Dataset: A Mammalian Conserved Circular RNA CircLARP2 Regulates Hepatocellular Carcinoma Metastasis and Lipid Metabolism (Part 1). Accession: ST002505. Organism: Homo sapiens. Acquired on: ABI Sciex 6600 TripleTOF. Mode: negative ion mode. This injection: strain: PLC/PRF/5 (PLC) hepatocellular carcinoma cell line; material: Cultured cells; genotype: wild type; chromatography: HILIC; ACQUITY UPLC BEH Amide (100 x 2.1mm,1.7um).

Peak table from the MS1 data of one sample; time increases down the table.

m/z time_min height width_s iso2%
544.121 4.39 1.2e3 5 -
231.038 4.39 1.2e3 6 -
1005.229 4.39 1.2e3 3 -
622.132 4.39 1.2e3 5 -
298.206 4.40 2.2e3 4 -
719.240 4.40 2.1e3 3 -
596.170 4.40 1.6e3 3 -
149.044 4.40 1.5e3 6 -
161.044 4.41 7.2e3 5 -
430.219 4.41 4.7e3 5 -
317.145 4.41 4.0e3 5 -
357.224 4.41 2.8e3 5 -
206.013 4.41 2.6e3 4 -
209.065 4.41 1.4e3 4 -
129.685 4.42 7.9e3 5 -
186.053 4.42 3.4e3 8 -
143.034 4.42 2.7e3 5 -
356.153 4.42 1.3e3 5 -
272.099 4.42 1.1e3 13 -
391.166 4.42 1.0e3 6 -
997.537 4.42 9.6e2 4 -
202.070 4.43 7.4e3 5 -
415.244 4.43 1.7e3 6 -
344.136 4.43 1.7e3 4 -
269.089 4.43 1.1e3 5 -
120.041 4.43 9.6e2 4 -
388.152 4.44 4.0e3 4 -
346.089 4.44 3.1e3 4 -
217.029 4.44 2.9e3 5 -
316.086 4.44 2.3e3 4 -
132.010 4.44 1.6e3 3 -
349.077 4.44 1.5e3 4 -
281.114 4.44 1.5e3 5 -
113.024 4.44 1.3e3 7 -
204.086 4.44 1.2e3 12 -
355.102 4.44 1.1e3 4 -
556.199 4.44 1.1e3 4 -
121.031 4.44 1.1e3 7 -
142.052 4.45 3.9e3 6 -
359.149 4.45 3.7e3 8 -
188.044 4.45 2.0e3 8 -
216.088 4.45 1.5e3 5 -
215.031 4.46 3.6e3 6 -
353.098 4.46 2.2e3 7 -
424.168 4.46 1.3e3 4 -
102.056 4.47 5.0e3 6 -
431.147 4.49 2.1e3 4 -
152.038 4.49 1.1e3 9 -
217.423 4.50 5.5e3 5 -
404.114 4.50 3.5e3 4 -
288.075 4.50 2.9e3 12 -
358.109 4.50 2.6e3 8 -
307.084 4.50 2.1e3 6 -
442.198 4.50 1.4e3 4 -
406.110 4.50 9.6e2 12 -
156.992 4.51 5.0e3 8 -
201.124 4.51 3.8e3 4 -
157.122 4.51 2.3e3 4 -
365.159 4.51 2.2e3 5 -
171.139 4.51 2.0e3 25 -
218.823 4.51 1.5e3 6 -
347.113 4.52 3.3e3 6 -
460.189 4.52 2.7e3 6 -
254.077 4.52 1.7e3 8 -
456.106 4.52 1.6e3 4 -
433.151 4.52 1.5e3 5 -
313.116 4.52 1.3e3 4 -
300.104 4.52 1.3e3 5 -
513.121 4.52 1.0e3 5 -
420.123 4.53 3.0e3 8 -
254.080 4.53 2.5e3 8 -
447.179 4.53 2.1e3 6 -
316.076 4.53 1.9e3 5 -
244.097 4.53 1.8e3 6 -
456.090 4.53 1.1e3 6 -
445.197 4.53 1.1e3 5 -
401.150 4.54 6.3e3 5 -
276.063 4.54 2.1e3 6 -
451.169 4.54 1.5e3 5 -
431.142 4.54 1.5e3 3 -
140.034 4.54 1.2e3 3 -
125.001 4.54 1.2e3 4 -
138.020 4.54 1.1e3 6 -
303.075 4.54 9.8e2 10 -
217.120 4.55 8.0e3 9 -
405.115 4.55 3.4e3 7 -
248.971 4.55 1.5e3 19 -
322.074 4.55 1.1e3 4 -
185.152 4.55 9.9e2 6 -
357.107 4.56 6.6e3 8 -
317.091 4.56 4.6e3 8 -
405.107 4.56 3.4e3 8 -
441.195 4.56 2.1e3 2 -
329.107 4.56 1.3e3 5 -
180.061 4.56 1.1e3 3 -
377.101 4.56 1.1e3 9 -
74.025 4.57 7.5e3 7 -
359.087 4.57 4.2e3 5 -
371.130 4.58 5.1e3 7 -
98.025 4.58 4.9e3 4 -
328.103 4.58 1.6e3 8 -
185.054 4.58 1.4e3 5 -
197.807 4.58 1.4e3 6 -
219.046 4.58 1.0e3 3 -
152.994 4.59 8.0e3 7 -
100.040 4.59 3.6e3 7 -
173.092 4.59 2.3e3 5 -
78.959 4.59 2.3e3 11 -
221.975 4.59 2.1e3 7 -
202.071 4.59 1.8e3 12 -
374.081 4.59 1.8e3 5 -
147.047 4.59 1.6e3 3 -
72.045 4.59 1.5e3 7 -
268.083 4.59 1.3e3 4 -
160.841 4.59 1.1e3 11 -
143.108 4.59 1.1e3 15 -
188.036 4.59 1.0e3 9 -
134.893 4.59 1.0e3 7 -
223.974 4.59 9.8e2 5 -
227.139 4.60 1.4e3 5 -
415.200 4.62 2.9e3 5 -
336.048 4.62 2.2e3 7 -
121.029 4.62 1.8e3 16 -
173.016 4.62 1.1e3 6 -
484.096 4.62 1.0e3 6 -
346.159 4.62 1.0e3 6 -
208.000 4.62 9.6e2 7 -
283.077 4.63 4.0e3 11 -
230.046 4.63 3.7e3 9 11
306.033 4.63 2.0e3 7 -
395.063 4.63 1.4e3 8 -
357.214 4.64 3.0e3 6 -
206.000 4.64 2.9e3 8 -
201.026 4.65 2.8e3 14 -
181.052 4.65 1.7e3 8 -
250.074 4.65 1.4e3 14 -
162.838 4.66 1.2e3 7 -
437.157 4.66 9.8e2 4 -
249.090 4.67 1.5e3 5 -
195.810 4.67 1.0e3 9 -
76.970 4.68 1.2e3 10 -
281.110 4.68 1.1e3 8 -
138.019 4.68 1.1e3 10 -
272.125 4.70 5.5e3 6 -
144.066 4.70 4.6e3 6 -
337.043 4.70 4.2e3 7 -
157.124 4.70 2.3e3 17 -
272.158 4.70 1.1e3 6 -
231.099 4.71 1.8e3 9 -
245.038 4.71 1.7e3 5 -
261.011 4.71 1.1e3 3 -
305.016 4.72 1.7e3 6 -
179.057 4.73 5.2e3 10 -
142.050 4.73 1.9e3 5 -
237.089 4.73 1.8e3 3 -
235.077 4.73 1.5e3 5 -
154.062 4.73 1.5e3 11 -
150.018 4.73 1.0e3 3 -
340.122 4.74 3.9e3 3 -
201.023 4.74 3.5e3 18 -
311.085 4.74 2.3e3 3 -
221.083 4.74 2.0e3 5 -
165.991 4.74 2.0e3 3 -
415.201 4.74 2.0e3 3 -
233.994 4.74 1.6e3 4 -
174.075 4.74 1.3e3 5 -
127.640 4.74 1.2e3 5 -
882.493 4.74 1.2e3 6 -
184.001 4.74 1.1e3 3 -
235.081 4.74 1.1e3 9 -
317.094 4.75 8.2e3 2 -
288.046 4.75 7.9e3 3 -
327.059 4.75 5.2e3 3 -
363.093 4.75 3.5e3 3 -
315.047 4.75 2.8e3 3 -
299.069 4.75 1.5e3 7 -
212.090 4.75 1.3e3 3 -
259.045 4.76 4.8e3 4 -
455.987 4.76 2.3e3 6 -
226.013 4.76 1.9e3 3 -
640.999 4.76 1.5e3 2 -
342.141 4.76 1.5e3 5 -
228.064 4.78 5.9e3 6 -
356.015 4.78 4.6e3 4 -
248.019 4.78 2.4e3 7 -
553.965 4.78 2.2e3 5 -
314.978 4.78 1.9e3 9 -
552.976 4.78 1.1e3 4 -
238.992 4.79 6.0e3 5 -
649.944 4.79 3.6e3 3 -
747.920 4.79 3.1e3 4 -
539.950 4.79 2.6e3 5 -
541.944 4.79 1.6e3 4 -
749.921 4.79 1.4e3 4 -
312.930 4.79 1.3e3 11 -
847.897 4.79 1.1e3 3 -
833.886 4.79 1.1e3 5 -
408.908 4.80 6.0e3 10 -
434.944 4.80 5.2e3 6 -
441.972 4.80 4.9e3 5 -
539.955 4.80 2.8e3 6 -
604.860 4.80 2.4e3 11 -
343.999 4.80 2.1e3 5 -
328.902 4.80 2.1e3 6 -
984.737 4.80 1.8e3 4 -
886.751 4.80 1.6e3 4 -
735.913 4.80 1.5e3 4 -
426.879 4.80 1.5e3 5 -
424.022 4.80 1.5e3 5 -
338.934 4.80 1.2e3 7 -
132.948 4.80 1.2e3 7 -
114.979 4.80 1.1e3 5 -
428.871 4.80 1.1e3 3 -
882.768 4.81 7.6e3 6 65
310.934 4.81 5.5e3 5 -
506.886 4.81 4.9e3 8 36
590.835 4.81 4.4e3 5 -
490.858 4.81 3.5e3 4 -
1080.721 4.81 3.2e3 5 -
410.908 4.81 1.8e3 11 -
637.927 4.81 1.8e3 4 -
788.795 4.81 1.3e3 5 -
866.786 4.81 1.2e3 4 -
521.990 4.81 1.1e3 4 -
720.799 4.81 1.1e3 3 -
686.810 4.82 8.7e3 5 52
159.991 4.82 4.1e3 9 -
980.741 4.82 4.0e3 5 92
1176.697 4.82 1.7e3 6 -
1178.711 4.82 1.7e3 6 -
589.825 4.82 1.1e3 5 -
820.784 4.82 1.1e3 5 -
622.827 4.82 9.6e2 4 -
784.791 4.83 7.2e3 7 62
588.835 4.83 6.7e3 7 -
1078.717 4.83 2.5e3 4 -
1137.769 4.83 2.5e3 5 -
606.862 4.83 1.7e3 7 -
1082.718 4.83 1.5e3 3 -
330.896 4.83 1.4e3 7 -
1178.685 4.83 1.3e3 7 56
254.176 4.83 1.3e3 4 -
436.899 4.83 1.3e3 3 -
946.796 4.83 1.0e3 7 -
356.940 4.84 8.4e3 8 -
1038.783 4.84 7.9e3 6 101
454.919 4.84 7.7e3 8 10
1138.762 4.84 5.3e3 5 45
1042.791 4.84 3.5e3 5 28
1041.771 4.84 3.3e3 5 -
159.995 4.84 3.2e3 6 -
1139.747 4.84 2.7e3 4 52
315.094 4.84 2.0e3 9 -
258.965 4.84 2.0e3 7 -
436.938 4.84 1.4e3 5 -
924.841 4.84 1.3e3 5 -
547.175 4.84 1.2e3 4 -
534.923 4.84 1.1e3 5 -
899.889 4.85 8.9e3 6 -
650.871 4.85 8.1e3 8 -
356.945 4.85 7.8e3 7 -
748.848 4.85 7.1e3 7 -
901.884 4.85 6.7e3 6 -
846.828 4.85 5.8e3 8 31
552.892 4.85 5.6e3 5 -
156.506 4.85 4.4e3 10 -
351.841 4.85 3.0e3 7 -
651.866 4.85 2.6e3 4 -
1097.838 4.85 2.5e3 3 -
1193.820 4.85 1.7e3 6 -
1140.743 4.85 1.7e3 5 -
217.049 4.85 1.7e3 7 -
1096.838 4.85 1.4e3 6 -
669.957 4.86 5.2e3 6 -
865.899 4.86 4.5e3 5 -
313.031 4.86 4.4e3 5 -
1001.841 4.86 3.8e3 6 -
613.922 4.86 3.5e3 4 -
1136.751 4.86 3.4e3 7 -
1003.835 4.86 3.0e3 6 34
671.959 4.86 3.0e3 5 -
1099.818 4.86 2.8e3 4 67
608.952 4.86 2.8e3 7 -
965.886 4.86 2.7e3 6 -
743.863 4.86 2.2e3 7 -
1000.846 4.86 2.1e3 3 -
262.070 4.86 1.7e3 3 -
1054.918 4.86 1.6e3 5 -
1024.912 4.86 1.5e3 5 -
277.176 4.86 1.3e3 4 -
1103.812 4.86 1.2e3 4 -
1199.799 4.86 1.1e3 4 -
1020.958 4.86 1.0e3 5 -
473.997 4.87 8.1e3 6 -
764.967 4.87 7.5e3 5 43
571.971 4.87 7.1e3 6 -
314.023 4.87 6.6e3 8 -
760.993 4.87 6.1e3 6 -
572.983 4.87 5.5e3 6 -
668.988 4.87 4.4e3 5 -
997.861 4.87 4.2e3 6 81
865.915 4.87 3.2e3 6 -
400.094 4.87 2.8e3 3 -
867.914 4.87 2.8e3 5 -
824.983 4.87 2.7e3 7 -
956.953 4.87 2.3e3 6 80
962.918 4.87 2.0e3 6 -
960.920 4.87 2.0e3 5 -
808.879 4.87 2.0e3 6 -
841.843 4.87 1.6e3 7 -
826.983 4.87 1.5e3 4 -
825.998 4.87 1.2e3 4 -
1058.885 4.87 1.0e3 6 -
1160.856 4.87 1.0e3 5 -
903.859 4.89 6.4e3 7 79
670.964 4.89 5.1e3 4 -
858.970 4.89 4.0e3 7 -
762.991 4.89 3.8e3 6 -
768.934 4.89 3.3e3 6 -
528.089 4.89 3.1e3 7 -
524.119 4.89 3.1e3 5 -
515.954 4.89 3.1e3 5 -
468.070 4.89 3.0e3 7 -
864.937 4.89 2.5e3 5 -
963.888 4.89 2.4e3 5 -
573.976 4.89 2.3e3 5 -
664.011 4.89 2.3e3 7 -
900.890 4.89 2.3e3 7 -
765.964 4.89 2.2e3 5 -
626.066 4.89 1.9e3 5 -
828.966 4.89 1.9e3 6 78
533.058 4.89 1.7e3 4 -
770.931 4.89 1.6e3 5 -
645.892 4.89 1.6e3 5 -
1098.840 4.89 1.5e3 6 -
315.016 4.89 1.3e3 5 -
1037.794 4.89 1.3e3 7 -
690.807 4.89 1.2e3 3 -
1161.821 4.89 1.2e3 5 -
433.077 4.90 5.6e3 7 20
531.055 4.90 5.5e3 5 -
369.084 4.90 5.1e3 6 -
633.006 4.90 4.7e3 6 -
629.028 4.90 4.1e3 5 -
862.945 4.90 4.0e3 5 -
612.935 4.90 3.9e3 5 -
475.995 4.90 3.0e3 6 -
727.017 4.90 2.7e3 6 55
622.092 4.90 2.4e3 5 -
377.021 4.90 2.1e3 6 -
809.872 4.90 2.1e3 4 -
724.046 4.90 1.7e3 5 -
537.024 4.90 1.6e3 5 -
1060.894 4.90 1.5e3 4 -
690.073 4.90 1.4e3 3 -
1020.938 4.90 1.3e3 5 -
624.094 4.90 1.2e3 3 -
244.058 4.90 1.1e3 4 -
535.035 4.91 5.3e3 5 -
629.037 4.91 4.3e3 7 -
730.982 4.91 3.9e3 6 52
665.010 4.91 3.9e3 6 -
119.052 4.91 2.5e3 7 -
281.045 4.91 2.3e3 6 -
1061.860 4.91 2.0e3 6 -
588.115 4.91 2.0e3 3 -
374.058 4.91 1.9e3 5 -
761.995 4.91 1.8e3 5 -
93.034 4.91 1.7e3 6 -
115.716 4.91 1.6e3 7 -
720.075 4.91 1.3e3 5 -
228.061 4.91 1.3e3 3 -
1005.820 4.91 1.2e3 6 -
319.958 4.91 1.2e3 5 -
119.049 4.92 2.9e3 7 -
303.074 4.92 2.1e3 4 -
743.876 4.92 1.8e3 7 -
635.007 4.92 1.7e3 6 -
223.985 4.92 1.1e3 4 -
417.935 4.93 3.7e3 5 -
298.151 4.93 1.1e3 5 -
593.955 4.94 6.9e3 3 -
589.984 4.94 6.5e3 4 -
221.982 4.94 6.1e3 5 -
728.876 4.94 5.3e3 3 -
632.895 4.94 4.4e3 3 -
826.855 4.94 3.8e3 3 -
785.935 4.94 3.0e3 3 -
730.874 4.94 3.0e3 3 -
549.064 4.94 2.3e3 3 -
164.044 4.94 2.2e3 6 -
1022.810 4.94 1.0e3 5 -
712.903 4.95 6.0e3 3 -
360.044 4.95 4.5e3 3 -
79.957 4.95 4.1e3 5 -
421.076 4.95 3.8e3 3 -
810.880 4.95 3.7e3 3 -
319.123 4.95 2.6e3 5 -
455.055 4.95 2.6e3 3 -
908.857 4.95 1.5e3 5 -
